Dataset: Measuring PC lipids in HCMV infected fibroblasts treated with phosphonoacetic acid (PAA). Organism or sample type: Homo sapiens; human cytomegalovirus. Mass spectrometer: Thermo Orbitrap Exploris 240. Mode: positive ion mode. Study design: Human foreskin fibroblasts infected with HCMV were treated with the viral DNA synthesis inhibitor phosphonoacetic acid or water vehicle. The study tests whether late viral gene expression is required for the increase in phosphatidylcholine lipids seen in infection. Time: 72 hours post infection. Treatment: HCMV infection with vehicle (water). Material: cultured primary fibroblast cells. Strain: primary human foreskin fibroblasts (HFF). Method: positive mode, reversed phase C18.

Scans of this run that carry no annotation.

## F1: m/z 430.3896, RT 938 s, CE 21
<MZ>158.964 430.388 64.977 60.081 361.038 398.701 407.671</MZ>
<y>100 13 11 9 4 4 4</y>

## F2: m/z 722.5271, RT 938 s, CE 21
<MZ>722.526 607.391 663.451 551.329 495.266 88.112 366.689 695.898 328.367 312.357 431.106 356.205</MZ>
<y>100 31 28 20 10 2 2 2 2 2 2 2</y>

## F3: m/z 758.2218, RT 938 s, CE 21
<MZ>758.221 299.061 281.051 355.071 359.029 503.106 415.036 429.087 221.085 149.045 239.096 341.018 475.001 549.325 574.440 103.859 159.852 292.264</MZ>
<y>100 32 15 14 13 13 13 12 10 8 6 6 4 3 3 3 3 3</y>

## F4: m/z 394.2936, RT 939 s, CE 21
<MZ>394.297 150.027 209.118 131.965 149.023 361.728 74.898 272.995</MZ>
<y>100 95 93 59 58 52 50 44</y>

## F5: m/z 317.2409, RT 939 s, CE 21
<MZ>102.128 286.933 146.177</MZ>
<y>100 8 8</y>

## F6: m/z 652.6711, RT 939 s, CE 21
<MZ>88.112 652.671 565.566 463.705 88.870 227.260 159.207 340.335 311.056 102.965</MZ>
<y>100 27 10 9 8 8 8 7 7 7</y>

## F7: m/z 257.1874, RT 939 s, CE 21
<MZ>257.188 203.085 195.012 196.006 103.859 108.129 58.910</MZ>
<y>100 6 2 1 1 1 1</y>

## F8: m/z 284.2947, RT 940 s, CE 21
<MZ>284.295 284.055</MZ>
<y>100 1</y>

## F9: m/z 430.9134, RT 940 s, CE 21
<MZ>158.964 430.915 64.977 60.081 311.295 389.185 320.807</MZ>
<y>100 26 15 12 4 4 4</y>

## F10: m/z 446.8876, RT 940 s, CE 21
<MZ>174.938 343.185 166.811 198.070 78.021 147.151 175.891 206.845 52.921 222.239 61.947 72.063</MZ>
<y>100 60 59 59 57 55 53 51 48 48 47 46</y>

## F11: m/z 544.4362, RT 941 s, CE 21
<MZ>158.964 227.083 353.841 64.977 351.209 298.875 537.400</MZ>
<y>100 95 80 78 77 76 71</y>

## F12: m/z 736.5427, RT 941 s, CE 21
<MZ>736.542 607.392 663.455 551.327 325.137 185.187 549.300 314.342 125.029 85.916</MZ>
<y>100 14 13 8 3 3 3 3 3 3</y>

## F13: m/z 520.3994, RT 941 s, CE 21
<MZ>250.870 102.128 385.472 316.389 64.978 135.019 158.809 58.963 71.046 115.924</MZ>
<y>100 98 93 89 87 87 86 81 78 78</y>

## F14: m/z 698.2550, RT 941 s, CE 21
<MZ>698.255 102.128 369.121 221.084 295.103 88.112 140.997 364.402 276.113 228.972 591.904 195.796 621.582 561.855 103.963 162.797</MZ>
<y>100 46 34 28 28 23 21 21 20 20 19 19 19 19 19 18</y>

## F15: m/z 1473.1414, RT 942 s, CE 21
<MZ>235.236 502.209 1134.770 232.176 1133.654 196.221</MZ>
<y>100 99 98 88 83 77</y>

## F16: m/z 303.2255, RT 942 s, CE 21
<MZ>102.128 199.800 69.087 74.941</MZ>
<y>100 9 8 7</y>

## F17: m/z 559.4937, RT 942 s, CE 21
<MZ>170.154 158.964 389.324 152.128 64.977 543.737 541.419 151.902</MZ>
<y>100 59 43 40 39 39 37 37</y>

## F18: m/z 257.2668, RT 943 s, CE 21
<MZ>257.267 195.013 111.134 154.123 88.090 90.909</MZ>
<y>100 2 1 1 1 1</y>

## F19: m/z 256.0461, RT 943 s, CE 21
<MZ>256.046 194.009 125.107 88.076</MZ>
<y>100 58 7 7</y>

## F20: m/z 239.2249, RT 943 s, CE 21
<MZ>102.128 89.060 192.168 239.224</MZ>
<y>100 16 7 7</y>

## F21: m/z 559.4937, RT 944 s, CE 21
<MZ>475.400 457.390 517.445 322.927 146.859 533.978</MZ>
<y>100 79 73 61 57 56</y>

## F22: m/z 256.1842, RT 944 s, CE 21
<MZ>256.184 194.009 125.107</MZ>
<y>100 4 1</y>

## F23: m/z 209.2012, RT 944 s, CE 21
<MZ>209.201 149.023</MZ>
<y>100 4</y>

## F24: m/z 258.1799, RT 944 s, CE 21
<MZ>258.179 196.006 198.185 133.929 109.104 147.134 64.018 173.063 58.049</MZ>
<y>100 9 5 4 3 3 3 3 3</y>

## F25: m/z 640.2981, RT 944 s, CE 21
<MZ>102.128 103.131 323.236 443.680 544.258 544.409</MZ>
<y>100 16 14 13 13 13</y>

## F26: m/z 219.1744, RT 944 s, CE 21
<MZ>219.174 174.065 82.945 112.122 125.144 139.894 99.018 103.088 89.978 150.083</MZ>
<y>100 2 2 2 2 2 2 2 2 2</y>

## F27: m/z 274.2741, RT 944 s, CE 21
<MZ>274.274 80.948 117.317 87.770 59.703</MZ>
<y>100 6 5 5 4</y>

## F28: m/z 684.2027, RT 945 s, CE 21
<MZ>684.202 429.089 359.029 355.070 341.017 73.047 149.045 299.062 239.095 328.386 281.051 250.807 254.880</MZ>
<y>100 40 27 26 10 8 8 7 5 5 4 4 4</y>

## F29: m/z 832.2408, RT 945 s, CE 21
<MZ>832.237 355.070 299.062 281.052 170.154 149.045 221.084 359.028 285.009 320.315 239.095 627.742 583.733 289.213</MZ>
<y>100 48 14 14 10 10 8 8 7 7 7 6 6 6</y>

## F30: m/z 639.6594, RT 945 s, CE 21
<MZ>102.128 103.131 538.538 639.661 566.567 76.086 313.721 239.110 174.031 97.932 101.985</MZ>
<y>100 28 21 20 15 15 14 14 13 13 13</y>
